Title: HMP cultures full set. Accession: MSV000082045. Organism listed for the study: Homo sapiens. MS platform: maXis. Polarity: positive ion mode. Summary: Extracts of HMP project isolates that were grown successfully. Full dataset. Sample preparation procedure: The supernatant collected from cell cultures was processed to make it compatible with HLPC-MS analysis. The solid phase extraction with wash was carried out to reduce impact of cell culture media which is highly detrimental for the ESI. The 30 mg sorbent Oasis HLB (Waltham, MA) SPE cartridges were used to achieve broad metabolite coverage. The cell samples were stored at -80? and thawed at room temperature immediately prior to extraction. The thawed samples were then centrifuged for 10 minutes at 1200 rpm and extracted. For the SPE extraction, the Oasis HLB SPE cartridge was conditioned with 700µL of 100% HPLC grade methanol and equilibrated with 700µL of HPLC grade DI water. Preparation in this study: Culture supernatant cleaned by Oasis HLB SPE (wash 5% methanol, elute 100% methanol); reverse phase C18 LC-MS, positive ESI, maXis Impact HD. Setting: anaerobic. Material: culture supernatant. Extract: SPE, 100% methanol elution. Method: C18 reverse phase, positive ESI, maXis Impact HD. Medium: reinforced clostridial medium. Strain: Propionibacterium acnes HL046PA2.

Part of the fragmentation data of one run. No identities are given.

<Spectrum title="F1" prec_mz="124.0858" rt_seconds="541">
<mz>124.0846 115.9664 112.0408 105.0703 83.0584 82.0262</mz>
<intensity>100.0 1.9 4.0 2.0 5.5 2.9</intensity>
</Spectrum>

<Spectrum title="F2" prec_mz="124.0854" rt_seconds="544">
<mz>124.0867 107.0618 106.0736 101.9480 83.0574</mz>
<intensity>100.0 1.5 2.8 2.0 3.1</intensity>
</Spectrum>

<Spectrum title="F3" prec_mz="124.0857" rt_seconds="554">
<mz>124.0862 106.0704</mz>
<intensity>100.0 13.5</intensity>
</Spectrum>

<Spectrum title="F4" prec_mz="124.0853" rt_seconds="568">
<mz>124.0857 106.0698 83.0632</mz>
<intensity>100.0 7.1 3.3</intensity>
</Spectrum>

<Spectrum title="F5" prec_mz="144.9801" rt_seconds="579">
<mz>144.9806 131.9608 123.9629 121.9914 121.9640</mz>
<intensity>9.7 13.0 12.4 2.0 100.0</intensity>
</Spectrum>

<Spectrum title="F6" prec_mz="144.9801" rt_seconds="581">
<mz>144.9812 133.9579 131.9591 123.9612 121.9640 98.0582 85.0274</mz>
<intensity>17.8 5.1 12.4 9.4 100.0 2.2 2.1</intensity>
</Spectrum>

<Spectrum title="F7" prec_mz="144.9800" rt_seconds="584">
<mz>144.9819 133.9593 131.9605 123.9621 121.9640</mz>
<intensity>22.9 2.9 9.1 13.4 100.0</intensity>
</Spectrum>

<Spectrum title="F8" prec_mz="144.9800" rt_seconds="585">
<mz>144.9783 133.9423 131.9609 123.9609 122.9632 121.9874 121.9643 117.9788 116.9494 105.9492</mz>
<intensity>21.2 4.4 14.0 25.4 4.9 2.9 100.0 4.4 3.5 3.5</intensity>
</Spectrum>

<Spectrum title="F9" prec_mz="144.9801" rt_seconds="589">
<mz>144.9804 133.9585 131.9596 123.9628 121.9635 115.9583</mz>
<intensity>15.9 4.1 24.9 22.3 100.0 2.2</intensity>
</Spectrum>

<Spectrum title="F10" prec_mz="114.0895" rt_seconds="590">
<mz>114.0897 102.5099 96.4995</mz>
<intensity>100.0 34.4 12.0</intensity>
</Spectrum>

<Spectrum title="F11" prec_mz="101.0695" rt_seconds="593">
<mz>101.1198 101.0708 100.0210</mz>
<intensity>5.0 100.0 9.2</intensity>
</Spectrum>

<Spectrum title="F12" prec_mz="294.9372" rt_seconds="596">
<mz>254.2828 235.1029 233.1211 227.9383 226.9507 214.9682 205.1027 191.0934 178.0774 158.9632 158.1823 107.0675 90.9757 83.0830</mz>
<intensity>15.5 7.6 14.0 8.7 26.8 9.1 12.1 10.2 12.1 87.9 10.6 4.5 100.0 14.7</intensity>
</Spectrum>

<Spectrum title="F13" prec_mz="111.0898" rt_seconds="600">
<mz>111.0896 98.0055 93.0299 88.9988</mz>
<intensity>100.0 9.7 7.8 13.1</intensity>
</Spectrum>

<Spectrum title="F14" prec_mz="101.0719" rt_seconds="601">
<mz>101.0715 99.0058 98.0072 97.0113 94.0024 89.0043 83.9323</mz>
<intensity>33.3 15.9 100.0 4.1 8.3 27.7 10.9</intensity>
</Spectrum>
